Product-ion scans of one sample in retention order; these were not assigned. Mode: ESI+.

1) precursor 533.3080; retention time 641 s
343.293: 58
403.206: 188
413.248: 57
445.359: 168
459.308: 89
473.314: 238
475.336: 183
487.489: 78
489.388: 67
497.284: 94
498.306: 97
515.340: 999
516.323: 368
524.856: 515

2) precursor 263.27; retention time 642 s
132.138: 999
245.154: 76

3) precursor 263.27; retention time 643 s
132.144: 999
245.170: 259

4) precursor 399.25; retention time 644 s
199.074: 159
299.131: 999
381.317: 77

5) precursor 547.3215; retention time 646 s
343.332: 51
417.275: 136
428.349: 50
433.239: 47
459.323: 156
471.383: 64
487.356: 114
489.161: 146
501.451: 52
503.327: 67
511.625: 79
512.371: 101
529.351: 999
530.376: 507

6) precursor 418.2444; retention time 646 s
123.064: 66
195.086: 79
275.124: 95
331.211: 81
345.150: 85
357.356: 59
359.322: 150
361.164: 126
363.134: 232
373.319: 84
383.428: 126
384.313: 84
401.309: 999
402.256: 331

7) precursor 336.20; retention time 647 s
95.994: 273
97.065: 634
109.101: 286
123.081: 701
164.108: 689
188.866: 273
204.137: 424
222.149: 632
284.740: 264
301.922: 363
318.205: 999
318.243: 561

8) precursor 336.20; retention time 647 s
115.081: 31
123.121: 48
131.141: 30
178.117: 28
218.093: 32
222.136: 42
276.132: 33
278.275: 35
292.225: 28
300.330: 77
301.226: 42
318.172: 483
319.198: 197
336.199: 999

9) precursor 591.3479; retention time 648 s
403.217: 111
459.335: 112
461.266: 480
477.271: 118
491.512: 146
503.412: 204
515.350: 109
517.347: 185
531.444: 313
533.362: 291
547.430: 122
572.785: 282
573.445: 999
574.411: 613

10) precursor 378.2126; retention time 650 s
95.120: 156
97.103: 301
99.122: 498
111.114: 158
113.105: 283
115.042: 442
123.130: 229
141.079: 255
157.190: 271
248.102: 416
301.169: 117
320.149: 115
360.189: 999
361.155: 789

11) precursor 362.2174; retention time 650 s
97.080: 125
99.128: 189
101.105: 123
111.134: 59
113.054: 135
123.098: 82
141.186: 73
215.233: 41
285.225: 59
316.968: 46
327.309: 119
344.301: 292
345.201: 999

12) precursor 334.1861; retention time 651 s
101.135: 314
111.117: 118
113.145: 231
115.156: 275
149.082: 225
157.205: 351
167.159: 137
169.087: 229
171.145: 190
215.168: 168
274.237: 235
299.176: 192
316.263: 563
317.184: 999

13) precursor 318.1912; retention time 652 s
97.124: 129
99.040: 213
109.075: 68
111.064: 47
113.055: 80
123.122: 54
127.053: 45
155.163: 41
157.048: 346
169.092: 101
243.179: 72
283.225: 102
300.335: 113
301.162: 999

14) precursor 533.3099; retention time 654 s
343.164: 140
403.186: 355
413.164: 121
445.363: 144
457.231: 121
473.249: 429
474.424: 109
475.268: 274
487.424: 125
498.189: 160
514.543: 148
515.364: 999
516.376: 441
524.857: 791

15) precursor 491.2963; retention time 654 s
113.067: 144
123.013: 247
141.152: 126
157.003: 209
362.211: 261
425.372: 140
429.311: 119
432.221: 300
434.250: 128
456.474: 133
457.370: 222
473.385: 237
474.368: 999
475.243: 706

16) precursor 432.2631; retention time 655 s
123.145: 70
303.270: 71
313.328: 127
319.210: 76
320.962: 85
322.920: 73
345.229: 95
373.324: 71
375.252: 131
389.234: 88
397.381: 147
415.321: 956
416.257: 999
424.910: 129

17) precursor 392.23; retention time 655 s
97.063: 111
99.053: 277
113.131: 399
149.115: 515
150.064: 207
156.994: 213
262.097: 134
279.216: 228
280.103: 490
329.244: 158
357.281: 278
374.272: 937
375.244: 999
384.317: 94

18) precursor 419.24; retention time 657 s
123.098: 80
195.040: 116
275.138: 114
331.254: 107
345.139: 80
359.272: 143
361.219: 74
363.235: 226
375.357: 90
377.258: 97
383.147: 82
384.364: 79
401.251: 999
402.203: 353

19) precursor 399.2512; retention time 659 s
199.058: 149
299.150: 999
381.230: 85

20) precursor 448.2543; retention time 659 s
99.049: 172
113.115: 116
115.061: 141
123.056: 166
141.129: 251
157.088: 136
169.103: 231
289.281: 141
290.203: 135
318.265: 292
413.212: 307
429.381: 163
430.382: 573
431.232: 999

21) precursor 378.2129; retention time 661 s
99.038: 692
101.140: 282
111.148: 282
113.080: 256
115.116: 634
123.112: 155
139.115: 118
141.163: 217
157.023: 601
231.181: 159
248.228: 422
290.334: 113
360.336: 999
361.320: 801

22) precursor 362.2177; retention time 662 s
97.047: 129
99.091: 216
101.009: 74
111.146: 66
113.070: 140
115.090: 109
123.056: 76
157.096: 129
215.179: 64
232.128: 98
302.107: 65
327.004: 57
344.279: 320
345.168: 999

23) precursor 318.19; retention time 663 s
97.128: 184
99.034: 214
101.073: 69
109.049: 65
111.141: 58
113.045: 96
115.078: 75
123.047: 60
157.045: 394
169.191: 107
243.190: 72
283.149: 94
300.318: 118
301.148: 999

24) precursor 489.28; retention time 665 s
269.094: 114
283.211: 120
329.134: 106
359.223: 156
401.314: 224
415.272: 90
429.241: 340
431.341: 142
445.323: 97
453.372: 141
454.235: 111
471.383: 999
472.326: 547
480.793: 881

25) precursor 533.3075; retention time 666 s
347.292: 88
403.224: 309
445.422: 166
457.330: 107
459.369: 89
471.276: 99
473.328: 275
475.376: 246
487.478: 102
497.377: 149
498.388: 119
515.366: 999
516.450: 370
524.863: 565

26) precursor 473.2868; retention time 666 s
123.094: 95
255.154: 99
341.130: 153
343.254: 255
353.193: 103
385.188: 246
399.254: 95
413.278: 178
415.199: 170
417.239: 788
427.327: 145
437.198: 110
455.222: 999
456.242: 510

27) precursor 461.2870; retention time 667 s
255.136: 64
269.199: 52
289.263: 52
329.258: 57
373.309: 57
401.313: 87
403.341: 81
417.371: 50
426.304: 66
442.506: 52
443.310: 513
444.252: 245
452.841: 117
461.282: 999

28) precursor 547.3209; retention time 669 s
417.162: 328
427.204: 87
459.305: 168
471.133: 111
473.316: 70
487.222: 205
489.354: 145
501.451: 78
503.350: 130
511.315: 135
512.293: 172
528.734: 236
529.459: 999
530.372: 522

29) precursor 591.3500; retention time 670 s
403.337: 98
461.243: 285
477.287: 167
503.301: 255
517.264: 110
529.554: 112
531.256: 324
533.282: 296
545.421: 165
555.420: 139
556.334: 118
573.382: 999
574.315: 605
582.614: 158

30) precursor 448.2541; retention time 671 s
97.119: 137
99.053: 171
115.067: 140
123.120: 150
141.074: 222
157.072: 218
169.103: 244
290.240: 239
318.212: 458
403.282: 152
413.250: 340
429.489: 136
430.480: 607
431.279: 999

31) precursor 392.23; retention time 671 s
71.088: 162
97.065: 187
99.119: 165
113.146: 505
114.150: 147
123.157: 192
149.012: 808
150.067: 301
157.018: 207
279.146: 357
280.226: 706
357.269: 203
374.285: 999
375.155: 794

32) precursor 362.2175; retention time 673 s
97.057: 178
99.133: 179
111.096: 124
113.104: 195
115.108: 77
157.114: 146
221.256: 71
232.171: 66
287.143: 63
302.192: 58
317.228: 96
327.180: 164
344.187: 366
345.189: 999

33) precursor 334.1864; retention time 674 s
97.107: 301
99.025: 114
109.075: 131
111.046: 131
113.056: 252
115.064: 174
167.130: 111
169.196: 261
171.110: 235
215.121: 140
274.330: 192
299.177: 172
316.293: 690
317.205: 999

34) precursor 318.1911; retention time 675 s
97.126: 116
99.017: 227
101.110: 56
109.093: 77
113.118: 101
115.097: 92
125.120: 49
127.051: 47
157.021: 359
169.049: 144
243.045: 106
283.118: 110
300.362: 130
301.112: 999

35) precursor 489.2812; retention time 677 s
269.148: 66
283.161: 63
357.235: 71
359.152: 119
401.300: 199
415.264: 140
429.308: 195
431.386: 134
443.412: 92
453.338: 107
454.351: 192
471.362: 999
472.368: 448
480.836: 678

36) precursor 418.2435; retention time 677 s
99.912: 49
109.100: 107
123.041: 85
123.081: 168
146.870: 60
214.059: 57
245.954: 58
261.815: 54
269.731: 82
360.839: 999
391.116: 53
401.312: 99

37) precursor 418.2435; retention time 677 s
123.164: 105
127.145: 86
195.079: 169
275.280: 94
331.364: 95
345.330: 62
359.260: 150
361.214: 84
363.267: 244
375.311: 63
383.345: 128
384.288: 94
401.303: 999
402.282: 435

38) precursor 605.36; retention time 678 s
289.219: 109
475.310: 429
517.483: 208
531.517: 119
543.571: 171
545.420: 351
547.345: 256
559.412: 103
561.200: 145
569.143: 108
570.270: 174
586.707: 189
587.556: 999
588.514: 286

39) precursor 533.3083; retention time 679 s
343.214: 172
403.272: 257
445.346: 186
456.150: 103
459.267: 88
473.361: 323
475.324: 177
487.431: 106
489.279: 98
497.305: 132
498.350: 115
515.374: 999
516.341: 357
524.948: 518

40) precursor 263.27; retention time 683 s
132.138: 999
245.154: 75

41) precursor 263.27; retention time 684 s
132.150: 999
245.165: 233

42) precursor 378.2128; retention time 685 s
97.093: 534
99.038: 955
101.141: 456
111.129: 285
113.130: 614
115.071: 610
123.098: 540
157.105: 466
171.212: 241
248.134: 432
318.291: 235
343.236: 316
360.351: 940
361.254: 999

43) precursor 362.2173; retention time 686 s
97.116: 203
99.091: 164
101.069: 95
111.069: 87
113.123: 218
114.997: 140
157.034: 190
181.225: 101
232.172: 82
302.069: 100
326.269: 90
327.245: 126
344.305: 426
345.151: 999

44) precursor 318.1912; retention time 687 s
97.071: 116
99.034: 183
101.090: 59
109.080: 62
113.080: 84
115.138: 58
123.039: 49
127.071: 55
157.067: 319
169.081: 89
243.080: 66
283.223: 86
300.037: 125
301.152: 999

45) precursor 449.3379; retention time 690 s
277.253: 62
319.190: 136
335.310: 102
349.228: 71
361.327: 186
387.472: 80
389.252: 243
391.335: 169
403.360: 74
404.467: 72
413.304: 154
414.332: 76
431.308: 999
432.216: 286

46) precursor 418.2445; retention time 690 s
123.118: 74
133.078: 68
195.176: 155
275.199: 183
277.195: 84
331.246: 169
359.160: 168
361.247: 131
363.199: 231
373.355: 85
375.307: 96
383.246: 134
401.323: 999
402.239: 383

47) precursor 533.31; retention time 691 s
403.146: 222
445.326: 155
459.257: 100
471.492: 122
473.308: 250
474.558: 130
475.359: 194
487.425: 112
497.424: 116
498.343: 204
514.705: 159
515.411: 999
516.287: 466
524.842: 618

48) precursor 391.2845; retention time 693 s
71.091: 179
113.068: 290
149.005: 999
150.000: 470
167.028: 216
168.081: 90
261.134: 129
262.091: 108
279.078: 473
280.112: 927
357.209: 57
374.146: 207
375.264: 200

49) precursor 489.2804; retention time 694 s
123.104: 94
317.295: 88
329.263: 76
359.325: 157
401.399: 87
415.293: 92
429.286: 141
431.332: 176
445.276: 80
453.524: 134
470.380: 144
471.332: 999
472.253: 496
480.763: 580

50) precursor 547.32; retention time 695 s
401.264: 64
417.301: 291
459.316: 149
473.177: 59
487.415: 182
489.271: 210
501.404: 77
503.156: 163
511.380: 123
512.318: 95
528.709: 160
529.444: 999
530.341: 471
538.962: 78

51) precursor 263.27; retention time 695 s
123.080: 41
132.138: 999
245.154: 70
245.227: 40

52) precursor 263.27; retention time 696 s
132.132: 999
245.180: 256

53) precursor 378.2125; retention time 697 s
85.111: 162
95.018: 313
97.126: 281
99.014: 724
113.003: 406
115.013: 540
123.131: 308
141.093: 269
157.030: 446
231.136: 164
248.221: 368
318.079: 262
360.185: 902
361.225: 999

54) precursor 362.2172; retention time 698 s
97.066: 147
101.129: 128
111.088: 43
113.096: 127
123.119: 67
157.063: 167
232.276: 52
295.291: 46
302.165: 58
327.210: 50
343.419: 59
344.342: 287
345.235: 999

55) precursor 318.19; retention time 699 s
95.119: 65
97.123: 151
99.068: 197
101.102: 60
109.079: 75
113.062: 81
115.151: 68
123.157: 57
127.068: 48
157.068: 338
169.188: 81
243.175: 71
283.249: 96
301.194: 999

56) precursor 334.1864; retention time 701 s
97.120: 339
99.055: 226
109.136: 399
111.145: 305
113.144: 282
149.122: 157
157.163: 153
169.130: 402
171.092: 339
204.217: 150
298.336: 335
299.219: 176
316.231: 790
317.220: 999

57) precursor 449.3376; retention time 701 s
279.183: 74
319.253: 108
335.236: 134
347.168: 66
349.273: 67
361.365: 142
375.251: 90
387.433: 81
389.254: 194
391.215: 107
403.282: 134
413.367: 156
431.261: 999
432.192: 238

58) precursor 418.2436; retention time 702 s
99.119: 83
195.179: 188
275.192: 233
331.263: 162
359.312: 183
361.262: 119
363.270: 227
373.303: 104
375.443: 124
383.458: 141
384.277: 94
400.735: 91
401.339: 999
402.265: 311

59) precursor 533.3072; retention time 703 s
403.321: 249
413.215: 139
433.212: 113
445.357: 230
473.311: 357
475.384: 229
487.252: 122
497.341: 121
498.359: 130
514.681: 171
515.460: 999
516.324: 507
522.033: 140
524.823: 733

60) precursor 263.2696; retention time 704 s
132.138: 999
245.154: 58

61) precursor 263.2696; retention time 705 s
132.110: 999
245.196: 275

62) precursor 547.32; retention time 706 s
417.260: 246
447.255: 91
459.419: 166
471.284: 91
473.311: 93
485.391: 104
487.318: 237
489.400: 201
503.365: 102
511.431: 99
512.411: 89
529.315: 999
530.397: 795
538.268: 112

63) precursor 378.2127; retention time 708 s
97.106: 250
99.116: 349
101.080: 137
111.049: 183
113.101: 198
115.062: 312
141.128: 196
157.146: 287
248.192: 243
343.276: 146
359.368: 121
360.264: 507
361.240: 577
378.214: 999

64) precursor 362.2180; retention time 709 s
97.101: 179
99.093: 138
101.127: 92
113.117: 104
115.050: 80
123.120: 99
141.152: 44
157.130: 78
215.219: 54
232.266: 69
327.211: 71
343.422: 75
344.412: 302
345.200: 999

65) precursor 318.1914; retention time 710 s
97.074: 106
99.053: 157
101.085: 51
109.027: 69
113.066: 88
115.142: 88
125.118: 40
127.106: 43
157.060: 315
169.204: 100
243.146: 51
283.207: 90
300.125: 111
301.115: 999

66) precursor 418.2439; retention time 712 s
123.038: 84
127.073: 83
275.150: 143
319.151: 68
331.323: 79
359.255: 121
361.272: 136
363.165: 161
373.390: 93
375.269: 74
383.328: 143
384.335: 67
401.256: 999
402.216: 254

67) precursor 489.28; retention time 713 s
123.134: 65
283.187: 83
299.180: 75
359.296: 150
375.332: 77
401.177: 146
429.217: 191
431.331: 136
445.397: 76
453.345: 95
470.717: 158
471.372: 999
472.340: 454
480.854: 778

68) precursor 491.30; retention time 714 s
361.251: 75
377.155: 60
403.246: 137
417.290: 64
429.351: 64
431.395: 190
433.294: 143
445.200: 125
447.213: 102
455.158: 121
456.187: 109
472.576: 194
473.395: 999
474.337: 326

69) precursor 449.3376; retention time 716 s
291.205: 68
319.230: 133
335.114: 101
349.365: 59
361.339: 136
387.422: 67
389.188: 208
391.246: 169
405.223: 74
413.420: 103
430.405: 56
431.331: 999
432.237: 222
440.782: 55

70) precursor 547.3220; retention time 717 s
327.070: 70
357.210: 70
417.341: 227
459.353: 109
473.354: 73
485.428: 119
487.377: 154
489.286: 109
503.246: 79
511.387: 108
512.328: 88
528.840: 204
529.544: 999
530.402: 617

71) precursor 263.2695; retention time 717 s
132.138: 999
245.153: 66

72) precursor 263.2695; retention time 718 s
132.085: 999
245.109: 271

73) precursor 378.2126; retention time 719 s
97.071: 378
99.095: 498
101.133: 163
113.104: 275
115.062: 362
123.086: 186
141.159: 339
157.120: 356
248.153: 348
318.250: 146
327.234: 123
343.201: 198
360.188: 999
361.224: 873

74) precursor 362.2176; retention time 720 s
97.056: 147
99.020: 250
101.119: 77
113.039: 175
115.072: 94
123.086: 93
157.182: 164
215.153: 69
243.168: 64
299.254: 70
301.945: 92
327.281: 104
344.286: 471
345.181: 999

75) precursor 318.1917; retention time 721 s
97.025: 153
99.030: 235
101.037: 70
109.105: 72
113.025: 80
115.033: 61
127.076: 58
141.166: 64
157.117: 406
169.044: 115
243.077: 88
283.060: 115
300.270: 164
301.150: 999

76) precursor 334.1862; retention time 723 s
109.150: 116
111.127: 144
115.152: 261
123.123: 106
149.039: 200
157.185: 181
169.130: 276
171.110: 247
203.110: 116
215.259: 110
298.286: 121
299.196: 195
316.234: 999
317.215: 746

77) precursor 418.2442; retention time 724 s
123.132: 63
127.154: 86
275.058: 168
305.274: 66
331.297: 123
359.182: 136
361.218: 147
363.237: 197
373.327: 83
375.270: 84
377.277: 62
383.297: 127
401.234: 999
402.178: 318

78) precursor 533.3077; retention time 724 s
327.319: 101
329.273: 99
403.274: 336
413.217: 126
445.337: 238
459.302: 101
471.544: 119
473.374: 447
475.387: 262
497.285: 155
498.387: 194
515.503: 999
516.447: 420
524.891: 736

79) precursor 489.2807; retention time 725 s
269.313: 84
341.190: 61
359.128: 110
401.318: 168
427.293: 65
429.237: 181
431.324: 139
443.363: 96
445.372: 83
453.235: 133
454.261: 86
471.227: 999
472.285: 443
480.834: 680

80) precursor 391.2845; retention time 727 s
99.082: 74
113.111: 369
114.098: 159
149.002: 999
150.000: 430
167.047: 184
168.127: 85
261.059: 79
262.114: 191
279.127: 347
280.168: 925
357.269: 65
374.282: 195
375.176: 225

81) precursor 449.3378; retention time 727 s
277.269: 87
291.267: 85
319.265: 123
335.254: 111
361.324: 150
387.316: 70
389.288: 208
391.305: 126
403.414: 92
405.324: 93
413.326: 142
414.231: 85
431.324: 999
432.252: 265

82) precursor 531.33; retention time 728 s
325.163: 113
327.120: 139
341.137: 156
343.007: 166
345.135: 112
401.284: 352
443.328: 301
457.265: 140
471.265: 227
473.202: 254
495.355: 135
496.353: 235
513.412: 999
514.386: 396

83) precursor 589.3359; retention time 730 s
253.127: 122
325.153: 134
327.174: 125
399.262: 127
459.357: 432
501.318: 253
529.346: 223
531.419: 233
545.352: 135
553.487: 126
554.395: 137
570.809: 252
571.501: 999
572.381: 341

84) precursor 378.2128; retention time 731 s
97.118: 339
99.105: 450
101.081: 153
111.129: 233
113.136: 367
115.006: 540
123.117: 302
141.174: 292
155.088: 148
157.115: 365
248.139: 233
318.335: 187
360.211: 778
361.215: 999

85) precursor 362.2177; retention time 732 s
99.090: 242
101.095: 122
111.141: 84
113.096: 162
115.137: 117
123.109: 104
141.126: 116
157.017: 198
215.202: 77
232.214: 115
295.159: 77
326.198: 84
327.126: 135
345.168: 999

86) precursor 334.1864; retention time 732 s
97.074: 241
99.122: 177
101.113: 314
109.136: 179
113.092: 216
115.102: 252
149.122: 238
167.139: 181
169.197: 215
171.154: 288
204.221: 192
215.102: 213
316.280: 935
317.182: 999

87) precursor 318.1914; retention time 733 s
95.007: 53
97.067: 128
99.012: 182
101.092: 62
109.149: 65
113.062: 95
115.029: 66
141.055: 58
157.001: 309
169.084: 91
243.142: 81
283.185: 144
301.129: 999
318.195: 210

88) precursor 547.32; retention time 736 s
417.329: 245
459.349: 149
473.032: 104
485.356: 113
486.779: 92
487.425: 140
489.362: 144
501.378: 101
503.299: 108
511.354: 125
512.240: 144
528.517: 116
529.405: 999
530.310: 598

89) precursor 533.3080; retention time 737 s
403.285: 257
433.292: 108
445.248: 216
457.346: 104
459.288: 95
471.497: 110
473.356: 256
475.324: 199
487.412: 93
497.326: 90
498.336: 105
515.419: 999
516.339: 352
524.870: 557

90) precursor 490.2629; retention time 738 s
307.097: 78
319.262: 64
361.240: 83
377.302: 68
403.208: 180
417.333: 79
431.312: 200
433.364: 134
445.338: 86
455.205: 135
456.322: 84
473.280: 999
474.250: 371
482.957: 102

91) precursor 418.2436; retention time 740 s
123.146: 76
127.135: 104
275.063: 128
289.205: 87
293.161: 66
331.356: 92
359.191: 180
361.380: 109
363.211: 148
373.199: 87
375.321: 63
383.336: 77
401.336: 999
402.257: 201

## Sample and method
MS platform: LTQ Velos ETD
Method: LC-MS/MS lipidomics positive mode
Run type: blank
Dataset: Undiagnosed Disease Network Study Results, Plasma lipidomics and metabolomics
